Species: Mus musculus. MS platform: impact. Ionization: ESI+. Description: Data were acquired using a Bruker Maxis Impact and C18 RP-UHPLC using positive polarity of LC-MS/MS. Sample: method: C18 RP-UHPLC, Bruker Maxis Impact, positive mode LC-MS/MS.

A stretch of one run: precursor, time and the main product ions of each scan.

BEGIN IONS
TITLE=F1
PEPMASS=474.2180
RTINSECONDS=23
242.1441 24
133.1043 102
132.1012 999
131.1176 24
127.0391 22
87.0993 20
86.0965 393
END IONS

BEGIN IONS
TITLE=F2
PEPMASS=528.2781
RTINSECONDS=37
528.2784 491
502.2870 58
501.2897 220
500.2818 999
483.2553 89
398.2506 148
382.2115 54
372.2443 72
371.2396 268
365.1018 49
357.1440 155
354.2077 87
312.1913 58
286.1509 184
285.1650 55
269.1240 230
258.1548 111
242.1449 57
241.1314 245
227.1025 153
157.1032 55
112.0857 49
END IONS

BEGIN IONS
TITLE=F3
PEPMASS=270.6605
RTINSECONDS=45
255.1444 101
237.1355 38
209.1435 46
157.1321 203
157.0788 38
156.0757 999
145.0956 71
136.0709 45
129.1026 44
110.0716 973
86.0971 103
84.0809 52
74.0607 93
END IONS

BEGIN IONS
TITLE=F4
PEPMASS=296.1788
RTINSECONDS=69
245.1713 28
244.1639 263
226.1564 51
169.0969 35
148.1168 24
147.1121 215
147.0435 57
141.1019 46
137.0776 94
136.0751 999
131.0854 23
130.0851 82
129.1017 75
120.0793 27
120.0523 36
119.0496 140
107.0488 44
91.0555 171
86.0949 47
84.0820 43
70.0655 38
END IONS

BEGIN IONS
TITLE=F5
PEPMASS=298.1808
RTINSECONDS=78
284.1340 75
249.1007 127
239.1136 53
237.1360 59
221.1051 67
220.1078 70
176.0823 72
166.0592 107
164.1190 50
156.0735 59
136.0740 51
130.0496 49
110.0711 999
86.0972 140
84.0434 56
END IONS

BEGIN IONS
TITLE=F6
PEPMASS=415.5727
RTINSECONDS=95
357.1743 46
329.1821 61
315.2020 148
256.1650 72
245.1613 46
244.1650 308
240.1345 86
216.1322 214
201.0863 47
175.0910 48
157.0958 49
147.1110 91
130.0921 58
129.1015 999
116.0722 38
104.0534 36
84.0817 167
END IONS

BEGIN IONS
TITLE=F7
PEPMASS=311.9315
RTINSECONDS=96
256.1697 39
249.1560 41
244.1646 164
216.1338 157
157.1033 39
155.1138 40
147.1135 172
139.0867 53
130.1053 99
130.0857 154
129.1015 999
111.0956 47
102.0563 63
84.0815 189
72.0817 107
70.0647 38
END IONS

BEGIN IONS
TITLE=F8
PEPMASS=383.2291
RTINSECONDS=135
268.1625 99
240.1666 26
216.0938 26
215.1400 95
173.1329 26
171.1088 30
170.0982 61
169.0964 999
143.1161 69
142.1042 54
141.1017 816
129.0991 37
116.0698 132
72.0846 32
70.0673 54
END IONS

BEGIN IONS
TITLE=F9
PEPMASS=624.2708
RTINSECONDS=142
622.0295 999
558.0175 39
540.0064 102
477.9888 41
475.9939 21
274.1395 152
185.0919 38
177.0864 28
157.0972 25
136.0751 104
END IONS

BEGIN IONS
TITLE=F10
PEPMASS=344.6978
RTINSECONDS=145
263.1443 53
262.1400 283
258.1448 50
245.1131 119
241.1366 64
240.1350 303
215.1406 88
197.1035 57
186.1251 42
185.1253 118
157.1328 396
141.1009 69
136.0772 50
130.1061 124
130.0858 39
129.1017 999
120.0786 71
110.0704 124
102.0559 95
86.0976 526
85.0841 57
84.0815 431
END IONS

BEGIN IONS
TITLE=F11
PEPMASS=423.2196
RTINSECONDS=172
292.1255 37
275.0995 26
260.1580 21
258.0731 41
243.1318 102
242.1469 175
202.0837 51
197.1259 89
182.0976 26
181.0947 231
164.0683 24
147.0417 67
137.0769 101
136.0737 999
132.1001 70
119.0477 62
91.0535 31
86.0961 20
84.0440 21
END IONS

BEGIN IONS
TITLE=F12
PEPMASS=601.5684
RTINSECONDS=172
601.5679 47
471.2879 45
408.2270 36
407.2238 140
315.1996 52
310.1727 86
297.1883 53
266.1572 62
231.1211 59
227.1551 48
226.1518 346
217.1317 70
216.1311 184
182.0795 35
165.0516 34
157.0957 74
136.0737 63
130.1030 72
129.1004 999
110.0696 59
104.0512 33
84.0805 74
END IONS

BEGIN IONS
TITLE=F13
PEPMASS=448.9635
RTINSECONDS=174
379.2042 122
305.1571 86
244.0894 85
232.1378 90
197.0995 96
195.0843 109
173.1254 113
171.0612 104
170.0574 999
167.0901 150
160.0922 87
159.0894 599
144.0777 100
142.0628 155
136.0733 419
132.0789 464
130.0627 175
129.1002 444
127.0486 85
120.0789 79
110.0698 610
84.0801 151
END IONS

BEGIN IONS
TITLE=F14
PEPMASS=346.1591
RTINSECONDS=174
263.1105 108
235.1148 63
233.1266 105
225.1680 38
221.1097 42
209.1004 415
193.1053 39
192.0735 283
182.1100 48
181.1048 248
166.0834 157
166.0588 210
148.0840 62
138.0646 38
136.0797 232
129.0999 253
121.0813 75
120.0790 999
110.0697 394
103.0531 87
84.0797 90
70.0655 56
END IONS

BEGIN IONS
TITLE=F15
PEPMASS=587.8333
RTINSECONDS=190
550.3179 519
549.9820 892
549.6478 927
519.3152 999
491.3231 411
488.8042 480
454.2316 363
431.9311 514
422.2651 516
355.1623 823
251.1574 431
244.0928 516
231.1243 732
226.1188 919
166.0869 418
136.0753 657
129.1021 746
115.0866 424
110.0717 727
102.0556 551
86.0971 732
84.0453 363
END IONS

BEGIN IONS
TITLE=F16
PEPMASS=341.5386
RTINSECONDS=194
253.0956 71
245.1842 257
231.1739 80
213.1600 108
212.0966 67
207.0875 59
199.1768 78
185.1653 691
183.1107 108
176.1187 77
166.0825 72
143.1184 99
136.0743 110
132.1026 180
129.1019 451
120.0797 135
110.0718 460
87.1010 89
86.0977 999
84.0816 91
72.0816 393
70.0658 64
END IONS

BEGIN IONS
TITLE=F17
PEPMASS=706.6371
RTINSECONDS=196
632.3431 62
524.3177 54
497.2683 92
425.2495 65
369.2152 59
274.1394 104
269.1233 47
263.1393 77
235.1440 196
226.1178 88
211.1440 54
204.1054 107
203.1022 999
201.1224 87
183.1484 142
173.1292 140
147.0750 78
136.0753 346
130.0504 87
129.1014 128
86.0981 48
70.0662 110
END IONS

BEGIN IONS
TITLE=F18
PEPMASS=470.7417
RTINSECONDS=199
369.2140 53
351.2010 102
293.1140 86
292.1293 51
268.1651 140
247.1072 83
235.1429 192
231.1240 79
227.1019 54
211.1428 124
199.1074 52
183.1480 328
183.1115 40
182.0806 130
165.0533 119
137.0778 103
136.0750 999
129.1001 38
110.0714 51
86.0975 69
84.0444 53
70.0663 61
END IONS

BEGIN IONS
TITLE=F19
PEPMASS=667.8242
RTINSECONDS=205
570.2890 312
551.7527 252
542.7472 276
475.2174 424
457.2050 251
415.2541 339
346.1743 232
327.1711 264
326.1688 999
285.1180 357
245.1275 250
217.1324 283
215.1394 232
211.1443 385
201.1210 315
198.0853 221
197.1263 719
183.1473 320
173.1275 458
169.1312 832
120.0789 372
86.0958 495
END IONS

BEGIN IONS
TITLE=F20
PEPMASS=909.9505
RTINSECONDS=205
909.9503 999
819.9140 287
819.4137 261
784.3946 222
783.8951 214
728.3588 164
727.8553 353
727.3531 424
663.3340 172
662.8337 210
586.2999 189
585.2966 706
528.2389 172
456.2518 179
372.1485 303
328.1601 300
258.1072 160
253.1159 280
243.1068 397
200.1017 380
185.1262 156
182.0797 200
END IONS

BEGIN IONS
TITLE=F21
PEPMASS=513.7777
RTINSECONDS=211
424.2422 49
423.2377 148
366.2165 155
365.2213 138
338.2267 53
337.2261 247
269.1626 47
252.1346 119
245.1304 98
240.1712 51
235.1455 194
217.1343 338
183.1501 157
157.0789 46
156.0775 517
155.0821 224
137.0790 90
136.0760 999
127.0866 49
120.0818 98
110.0719 95
70.0671 73
END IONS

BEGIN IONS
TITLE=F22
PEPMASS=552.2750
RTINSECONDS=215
426.2055 47
386.2401 38
369.2158 57
351.2024 103
328.1379 54
327.1349 255
300.1428 101
299.1391 516
293.1140 129
292.1291 102
268.1660 165
247.1075 100
211.1438 134
184.1521 39
183.1489 251
182.0808 153
165.0545 112
141.0657 45
137.0786 98
136.0754 999
101.0715 53
84.0449 41
END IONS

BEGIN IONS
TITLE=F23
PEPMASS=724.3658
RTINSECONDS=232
671.3360 194
658.8191 166
570.2893 216
551.7534 166
543.2502 200
542.7485 290
475.2163 242
457.2064 154
346.1748 165
328.1652 153
327.1703 207
326.1692 731
285.1169 177
245.1270 155
233.1480 999
216.0962 158
215.1376 234
197.1272 467
187.1425 192
169.1322 596
132.1007 184
86.0963 214
END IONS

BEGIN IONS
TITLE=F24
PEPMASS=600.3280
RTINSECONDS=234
464.2623 242
463.2635 481
462.2608 193
413.2341 300
385.2401 162
343.1598 240
338.2517 262
326.1288 151
300.1507 432
284.1920 312
246.1392 161
240.1295 149
229.1140 204
229.0907 204
227.1724 496
212.0879 188
212.0634 142
199.1775 999
187.1060 164
187.0687 159
171.1106 188
86.0954 484
END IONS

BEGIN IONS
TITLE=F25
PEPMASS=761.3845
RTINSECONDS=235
759.3235 258
748.3622 360
747.8625 453
682.8436 341
682.3438 378
673.3329 427
640.3600 386
632.8053 260
526.2634 259
485.2339 445
410.1981 477
397.1595 404
395.2241 256
392.1872 999
380.6682 260
380.1677 414
323.1675 515
295.1344 440
269.1037 475
226.1147 273
159.1105 307
120.0791 430
END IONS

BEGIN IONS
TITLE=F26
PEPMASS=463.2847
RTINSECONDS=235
261.1554 25
246.1840 20
245.1815 141
233.1603 80
220.1125 40
219.1087 268
192.1174 98
191.1145 747
132.0988 28
121.0818 93
120.0785 999
86.0955 212
END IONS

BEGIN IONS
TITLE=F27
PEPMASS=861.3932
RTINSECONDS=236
660.3245 60
497.2630 79
479.2523 38
427.1979 44
426.1954 149
421.2017 94
369.2076 62
351.1681 216
350.1649 999
332.1535 46
328.1320 118
327.1283 554
300.1369 74
299.1339 440
268.1604 46
253.1136 177
185.0887 229
183.1457 56
166.0831 64
157.0940 123
136.0727 185
120.0785 46
END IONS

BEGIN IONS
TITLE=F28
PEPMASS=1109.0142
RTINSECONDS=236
1109.0128 802
952.4445 98
951.9460 220
951.4442 416
950.9435 430
845.8987 97
845.3962 120
737.3708 95
546.2656 96
527.2374 113
480.2691 104
462.2600 189
422.2331 126
416.2303 226
415.2271 999
413.1970 77
318.1753 89
316.1451 114
309.1507 76
212.0991 417
211.1403 251
183.1458 172
END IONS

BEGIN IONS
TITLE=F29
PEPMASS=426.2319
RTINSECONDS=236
279.1652 39
267.1409 21
261.1566 22
234.1644 27
233.1605 165
166.0837 62
121.0814 121
120.0784 999
86.0959 123
END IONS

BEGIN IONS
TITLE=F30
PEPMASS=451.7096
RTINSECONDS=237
382.1684 128
358.1888 69
311.1328 45
283.1372 138
261.1175 43
243.1282 87
236.1068 52
235.1027 338
227.0961 130
208.1125 58
207.1083 579
199.1037 135
197.1254 51
169.0946 60
137.0750 86
136.0726 999
132.0994 97
121.0810 41
120.0781 506
102.0534 58
86.0946 81
70.0649 106
END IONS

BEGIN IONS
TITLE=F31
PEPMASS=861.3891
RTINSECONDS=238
660.3213 92
497.2580 109
480.2678 63
462.2575 55
426.1943 133
421.1991 77
369.2063 71
351.1684 206
350.1630 999
332.1528 64
328.1337 104
327.1265 541
300.1354 97
299.1319 385
268.1590 75
253.1126 206
185.0875 279
183.1465 84
166.0821 79
157.0935 122
136.0730 232
120.0778 106
END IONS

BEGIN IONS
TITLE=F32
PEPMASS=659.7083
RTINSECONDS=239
652.8816 148
652.3823 149
596.3412 178
595.8395 290
549.9702 118
539.3027 275
496.7768 176
496.2773 287
464.2722 386
440.2373 258
439.7375 485
426.2397 124
315.1406 174
298.1132 182
242.1432 118
231.1656 187
200.1347 303
159.0881 936
130.0623 315
129.0994 999
101.0690 223
86.0950 297
END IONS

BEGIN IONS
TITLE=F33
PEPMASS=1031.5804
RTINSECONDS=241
1031.5803 41
516.2933 31
499.2864 49
498.2828 147
482.2741 83
481.2762 300
480.2727 999
464.2633 26
463.2660 92
462.2624 317
355.2589 61
337.2489 63
126.0202 89
END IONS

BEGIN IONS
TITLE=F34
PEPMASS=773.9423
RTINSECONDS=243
499.2943 35
498.2877 98
482.2791 119
481.2799 327
480.2771 999
464.2701 48
463.2694 178
462.2656 566
450.2628 27
356.2659 51
355.2615 165
338.2564 58
337.2522 212
319.2409 62
213.1622 26
208.0621 49
199.1473 28
161.1302 37
159.1156 31
128.0172 23
126.0213 402
END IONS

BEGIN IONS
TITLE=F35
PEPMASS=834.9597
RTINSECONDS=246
834.9595 503
755.8653 135
730.3771 167
625.3761 216
624.8773 282
422.1724 149
421.1718 511
410.2028 147
392.1914 218
323.1697 185
293.1311 132
292.1293 999
275.1030 215
264.1352 170
258.1074 174
229.1538 707
219.1323 138
197.1273 317
181.0961 580
169.1330 266
136.0752 809
120.0804 133
END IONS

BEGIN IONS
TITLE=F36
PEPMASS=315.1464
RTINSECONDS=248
311.0699 65
301.0865 105
286.1142 109
283.0760 132
277.1133 78
273.0911 80
250.0954 104
244.1013 79
242.0800 72
241.0920 171
240.0672 77
228.1011 95
222.0983 64
221.0936 396
212.0916 129
169.0277 64
130.0657 196
120.0797 999
103.0543 160
86.0993 73
72.0830 122
70.0662 109
END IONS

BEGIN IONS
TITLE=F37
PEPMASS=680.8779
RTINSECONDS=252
672.3218 56
607.3188 35
593.3040 22
559.2352 44
494.2376 40
478.2792 25
461.2860 25
445.1929 36
365.1933 35
343.1618 30
316.1505 57
251.1509 67
230.1578 134
229.1543 999
223.1557 41
217.0817 188
211.1448 30
189.0868 66
183.1495 34
171.0760 41
110.0710 89
70.0669 53
END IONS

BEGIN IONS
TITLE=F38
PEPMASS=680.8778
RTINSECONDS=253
672.3188 35
607.3223 45
593.2999 30
559.2359 45
494.2365 36
478.2797 24
461.2849 27
445.1921 29
405.1963 39
365.1901 38
316.1502 64
251.1507 57
230.1580 127
229.1547 999
223.1555 37
217.0827 157
211.1449 24
189.0868 78
183.1481 34
171.0754 32
110.0710 100
70.0663 52
END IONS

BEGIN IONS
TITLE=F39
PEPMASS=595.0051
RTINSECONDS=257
467.2700 58
422.1737 66
421.1716 270
410.2511 64
342.2396 74
342.2033 52
293.1328 119
292.1292 598
275.1022 147
264.1332 87
258.1089 109
245.1860 56
211.1435 95
197.1284 191
183.1491 188
181.0970 512
169.1333 280
137.0788 105
136.0752 999
132.1011 140
86.0970 131
70.0662 116
END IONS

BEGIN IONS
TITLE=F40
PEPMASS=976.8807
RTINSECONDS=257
825.4821 159
699.3885 354
698.3839 999
681.3550 250
582.2963 152
581.2946 586
568.2755 300
567.2863 242
553.2987 139
482.2248 407
453.2464 378
425.2490 189
413.2387 278
411.1876 133
340.1607 653
312.1664 150
300.1571 180
246.1442 300
228.1343 197
227.1754 190
226.1177 328
199.1805 189
END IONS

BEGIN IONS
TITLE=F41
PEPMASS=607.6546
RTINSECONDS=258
602.3309 37
571.7886 31
546.2885 41
545.7864 41
517.2839 31
507.2684 46
484.2419 35
292.1283 137
275.1040 52
230.1115 33
197.1270 40
183.1463 35
182.0999 35
181.0961 259
169.1331 64
147.0440 73
137.0788 78
136.0751 999
119.0479 54
91.0553 34
84.0447 35
70.0680 36
END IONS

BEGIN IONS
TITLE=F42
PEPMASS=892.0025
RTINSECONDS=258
892.0030 638
745.9402 97
730.3760 156
681.9200 195
681.4197 279
617.2930 121
422.1747 140
421.1716 618
342.2391 404
326.1716 99
310.2118 111
293.1327 161
292.1289 999
275.1018 183
264.1339 101
258.1080 148
211.1440 176
197.1279 193
183.1492 153
181.0967 396
169.1332 238
136.0752 626
END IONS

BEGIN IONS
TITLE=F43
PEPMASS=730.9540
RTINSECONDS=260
730.9541 474
672.9155 196
672.4141 201
616.8743 122
616.3735 312
615.8719 375
560.3323 95
559.8307 233
559.3304 329
511.3044 180
510.8037 280
441.3073 126
367.2342 120
310.2125 181
231.1698 232
211.1436 160
198.1310 96
197.1281 748
183.1489 136
170.1362 105
169.1331 999
70.0661 108
END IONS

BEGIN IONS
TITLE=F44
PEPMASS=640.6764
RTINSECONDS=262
622.3458 40
620.8508 55
595.3237 55
507.2656 40
480.2726 48
462.2653 68
358.1994 61
337.2458 58
292.1271 147
275.1029 65
264.1349 40
258.0727 38
230.1120 57
202.0863 74
187.1456 52
181.0961 231
169.1370 40
137.0784 83
136.0756 999
119.0478 70
86.0958 45
70.0686 37
END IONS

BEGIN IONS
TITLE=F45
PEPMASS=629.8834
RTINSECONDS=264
594.3085 185
593.3036 487
565.3093 351
507.2912 159
421.1722 262
343.1600 286
342.2368 519
292.1293 605
258.1086 167
245.1871 166
231.1699 356
229.1194 184
211.1440 498
197.1281 162
183.1487 716
181.0972 516
169.1333 311
136.0750 999
118.0853 140
110.0716 147
86.0972 392
70.0660 298
END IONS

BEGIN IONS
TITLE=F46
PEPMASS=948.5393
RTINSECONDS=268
948.5389 999
890.5001 163
890.0002 173
833.9571 170
833.4570 205
745.3774 217
731.4555 272
730.9535 357
632.2944 179
616.3723 157
615.8726 231
441.3075 360
436.1729 413
435.1881 281
307.1289 636
292.1289 486
279.1339 539
231.1702 211
211.1440 185
197.1276 203
169.1329 210
136.0752 290
END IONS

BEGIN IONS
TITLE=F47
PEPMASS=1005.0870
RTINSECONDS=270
1005.0872 999
995.6033 161
843.4616 175
681.4198 171
648.3439 218
647.3410 692
619.3478 158
534.2565 220
527.2812 236
518.2952 253
421.1730 508
407.2645 176
390.2388 279
342.2395 511
292.1287 531
258.1074 267
227.1751 534
211.1443 182
199.1808 314
183.1490 149
181.0974 164
136.0750 364
END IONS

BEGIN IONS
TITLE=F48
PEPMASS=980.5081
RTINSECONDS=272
715.7017 349
715.3712 348
715.0331 459
521.1694 349
505.2064 414
500.2485 748
491.2176 262
480.2775 377
464.2834 496
360.1920 230
340.1606 379
308.1922 273
307.1894 999
290.1858 226
289.1788 925
263.1397 560
245.1273 450
235.1429 903
226.1183 311
217.1329 740
151.0752 350
136.0739 492
END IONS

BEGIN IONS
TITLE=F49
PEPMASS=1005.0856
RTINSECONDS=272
1005.0878 33
1003.3840 33
539.1788 107
527.2803 27
525.1650 21
523.3383 37
523.1755 51
522.1732 251
521.1698 999
505.2061 44
487.3196 36
469.3061 49
363.1472 43
136.0758 25
END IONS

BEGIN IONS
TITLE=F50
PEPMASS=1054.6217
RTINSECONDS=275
1054.6208 999
956.5465 145
939.5383 153
939.0400 140
843.4616 121
730.9525 112
648.3441 235
647.3419 734
619.3460 151
534.2560 194
518.2972 273
441.3079 351
421.1725 397
407.2661 125
405.2122 127
390.2395 200
292.1292 449
258.1080 181
227.1750 429
211.1441 114
199.1805 239
136.0749 263
END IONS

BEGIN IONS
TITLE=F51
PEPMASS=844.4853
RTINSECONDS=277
844.4849 194
809.3828 84
607.3218 92
583.3283 105
552.3793 126
494.2419 85
431.2141 198
343.2416 230
342.2379 999
316.1849 102
251.1500 91
245.1851 158
217.0807 97
216.1423 84
215.1387 384
211.1440 421
197.1275 81
188.1476 159
187.1433 976
183.1485 419
110.0701 91
86.0985 70
END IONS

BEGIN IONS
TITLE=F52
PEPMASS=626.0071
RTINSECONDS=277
624.0352 161
623.0319 999
622.0289 177
559.0190 27
541.0098 89
540.0066 42
478.9915 27
477.9928 28
393.9710 21
188.0707 29
END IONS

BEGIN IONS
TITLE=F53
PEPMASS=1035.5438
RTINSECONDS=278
943.1583 97
942.8232 115
922.4657 119
809.3810 97
673.3379 154
641.3699 319
640.3674 999
543.3115 133
526.2712 212
509.2704 134
491.2624 352
410.2045 352
395.2276 179
393.1960 126
392.1927 535
323.1718 391
313.1508 97
295.1396 151
226.1184 118
212.1391 135
187.1071 114
120.0803 185
END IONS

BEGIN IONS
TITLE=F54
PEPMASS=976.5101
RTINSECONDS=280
910.9740 246
910.7260 241
888.4672 199
816.4357 181
757.4024 226
756.9024 241
710.3693 261
710.0370 322
709.6982 327
700.8624 290
700.3625 278
475.2238 399
453.2461 244
360.1931 201
340.1607 514
263.1384 576
245.1283 430
235.1442 999
227.1030 277
226.1176 221
217.1331 874
136.0755 708
END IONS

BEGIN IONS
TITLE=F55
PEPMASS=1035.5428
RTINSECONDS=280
942.8246 127
922.4642 142
673.3344 168
641.3711 345
640.3666 999
557.3287 100
543.3127 183
526.2695 165
509.2710 111
491.2605 329
410.2042 347
395.2283 179
393.1940 145
392.1940 552
382.2083 135
323.1711 423
296.1606 130
295.1405 120
226.1178 119
187.1066 137
159.1130 105
120.0804 212
END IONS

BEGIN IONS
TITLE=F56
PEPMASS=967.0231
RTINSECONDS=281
908.4883 229
888.4700 231
887.9678 241
638.3516 432
584.3275 352
583.3240 999
537.3024 230
476.2255 249
475.2225 940
455.2655 394
342.1802 301
340.1616 235
326.1715 487
296.1972 287
263.1385 293
249.1265 230
245.1275 270
235.1433 340
227.1020 747
217.1331 284
199.1074 260
197.1288 279
END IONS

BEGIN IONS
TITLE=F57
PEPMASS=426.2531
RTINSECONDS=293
409.2041 128
372.2644 71
371.2591 286
354.2516 211
353.2476 999
336.2407 106
335.2378 460
317.2271 139
311.2004 60
297.1830 56
285.1837 63
271.1683 136
253.1588 92
245.1537 196
235.1477 65
227.1432 118
225.1637 89
211.1473 63
199.1475 77
185.1315 55
159.1182 77
145.1011 63
END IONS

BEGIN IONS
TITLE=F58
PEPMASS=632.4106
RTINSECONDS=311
483.2647 69
467.2567 25
466.2549 136
465.2534 426
448.2462 88
447.2423 304
430.2367 24
429.2322 82
428.7719 54
428.2690 96
419.2612 35
410.2583 49
401.2541 22
374.2781 100
373.2746 388
357.2707 40
356.2666 252
355.2633 999
337.2529 44
247.1699 40
245.1533 40
213.1632 26
END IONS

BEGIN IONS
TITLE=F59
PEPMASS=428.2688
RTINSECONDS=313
412.2259 42
411.2212 151
393.2100 61
373.2741 58
357.2701 28
356.2668 260
355.2635 999
337.2514 41
273.1856 36
261.1855 29
255.2078 29
254.2025 41
247.1683 34
245.1515 65
241.1945 30
227.1783 59
213.1636 62
199.1485 50
161.1330 28
159.1161 37
147.1163 46
145.1002 41
END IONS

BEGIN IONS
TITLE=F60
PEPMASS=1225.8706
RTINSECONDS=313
819.5903 46
818.5875 172
817.5840 328
800.5764 51
799.5732 97
781.5628 31
392.2880 21
391.2847 80
375.2802 36
374.2775 266
373.2742 999
356.2668 142
355.2635 567
END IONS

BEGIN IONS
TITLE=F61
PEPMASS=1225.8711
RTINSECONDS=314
819.5897 31
818.5867 106
817.5828 203
800.5746 34
799.5728 67
781.5614 23
391.2845 72
375.2796 35
374.2773 254
373.2739 999
356.2665 144
355.2632 579
END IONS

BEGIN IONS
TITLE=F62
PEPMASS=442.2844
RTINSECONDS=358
442.2859 103
433.7820 57
433.2818 94
429.2305 116
411.2210 60
387.2917 89
370.2833 245
369.2791 999
337.2518 106
319.2418 82
261.1845 58
259.1685 58
231.1314 78
227.1796 76
227.1408 83
222.1275 59
213.1638 94
199.1486 97
161.1314 57
159.1166 73
147.1161 50
145.0998 61
END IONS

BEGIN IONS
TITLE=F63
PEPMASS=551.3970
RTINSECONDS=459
393.2278 70
377.2656 106
375.2595 200
374.7606 446
374.2581 999
339.2053 60
338.2087 224
337.2878 70
337.2041 848
320.1973 110
319.1944 323
264.2363 51
263.2372 162
243.1417 189
206.1257 340
197.1195 636
149.1307 62
149.0102 303
131.0012 513
123.1155 120
112.0276 111
95.0863 87
END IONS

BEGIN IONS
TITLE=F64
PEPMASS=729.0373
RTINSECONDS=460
393.2311 39
378.2693 193
377.2656 999
375.2647 34
374.7610 139
374.3028 68
374.2571 277
337.2039 50
243.1505 26
206.1257 27
197.1176 57
END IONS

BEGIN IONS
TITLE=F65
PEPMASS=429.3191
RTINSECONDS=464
340.2190 31
338.2127 36
337.2061 128
319.1978 80
311.2943 96
152.0766 105
151.0745 999
END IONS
